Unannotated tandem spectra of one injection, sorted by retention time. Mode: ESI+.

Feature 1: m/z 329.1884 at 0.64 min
70.053 [9]
103.049 [7]
107.036 [13]
120.073 [100]
131.034 [8]
149.060 [11]
166.082 [43]
167.085 [9]
168.092 [8]
184.152 [8]
209.104 [7]
230.113 [17]
261.097 [7]
292.117 [11]

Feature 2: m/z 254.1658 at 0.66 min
98.051 [12]
122.088 [3]
125.065 [9]
130.042 [3]
140.101 [4]
153.056 [5]
167.113 [32]
168.117 [3]
194.128 [9]
195.110 [100]
196.115 [15]
197.051 [3]
197.114 [4]
254.162 [7]

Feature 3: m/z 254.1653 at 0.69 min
70.047 [5]
98.048 [6]
122.091 [7]
125.064 [12]
150.082 [3]
154.067 [3]
167.112 [25]
168.120 [3]
193.098 [4]
194.128 [9]
195.111 [100]
196.115 [6]
227.262 [2]
254.164 [7]

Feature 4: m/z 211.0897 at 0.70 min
106.037 [13]
167.085 [14]
168.064 [100]
169.064 [11]
170.056 [11]
181.060 [19]
183.087 [60]
196.060 [10]
197.063 [23]

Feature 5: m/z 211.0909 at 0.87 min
117.045 [8]
143.067 [8]
150.051 [8]
168.065 [100]
169.068 [21]
183.084 [45]
196.062 [98]
197.057 [12]

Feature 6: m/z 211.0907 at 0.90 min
110.063 [18]
120.050 [10]
167.061 [9]
168.065 [100]
169.066 [10]
181.073 [10]
183.085 [24]
184.100 [20]
190.961 [9]
192.064 [6]
193.072 [6]
196.061 [55]
197.053 [7]
211.088 [63]

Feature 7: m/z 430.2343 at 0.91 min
70.051 [28]
138.086 [13]
146.058 [22]
157.095 [14]
188.065 [20]
194.074 [15]
203.097 [100]
211.106 [17]
212.104 [12]
235.093 [18]
241.082 [18]
255.131 [15]
283.095 [16]
300.112 [17]

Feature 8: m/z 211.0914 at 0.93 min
109.042 [6]
138.116 [6]
139.042 [10]
146.056 [6]
154.067 [10]
156.067 [5]
163.121 [6]
167.052 [9]
168.064 [76]
169.069 [11]
183.091 [36]
196.059 [100]
197.066 [19]

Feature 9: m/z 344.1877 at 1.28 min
82.892 [10]
84.031 [28]
102.046 [26]
116.063 [100]
155.113 [10]
181.090 [12]
183.111 [10]
194.066 [12]
201.120 [83]
213.087 [12]
227.101 [37]
228.104 [15]
230.111 [14]
231.124 [10]

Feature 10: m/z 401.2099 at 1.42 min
70.048 [10]
71.049 [10]
130.042 [8]
132.071 [10]
139.084 [10]
148.054 [8]
155.078 [25]
166.068 [8]
169.126 [36]
189.091 [8]
205.078 [22]
244.070 [9]
302.132 [100]
328.118 [8]

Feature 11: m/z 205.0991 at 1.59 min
91.042 [30]
102.035 [10]
110.062 [12]
115.045 [32]
117.051 [26]
118.058 [100]
130.057 [41]
132.073 [26]
142.060 [14]
143.065 [44]
144.073 [51]
146.052 [64]
147.057 [25]
170.060 [19]

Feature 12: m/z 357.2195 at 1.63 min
70.051 [18]
86.087 [11]
102.051 [7]
130.041 [14]
147.072 [20]
189.080 [12]
231.073 [7]
244.128 [100]
245.134 [13]
246.136 [8]
287.210 [7]
293.193 [9]
336.087 [7]
338.228 [7]

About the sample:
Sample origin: Pseudomonas aeruginosa
Instrument: microTOF LC
Extract: ethyl acetate/methanol
Genotype: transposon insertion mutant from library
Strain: PA14
Project: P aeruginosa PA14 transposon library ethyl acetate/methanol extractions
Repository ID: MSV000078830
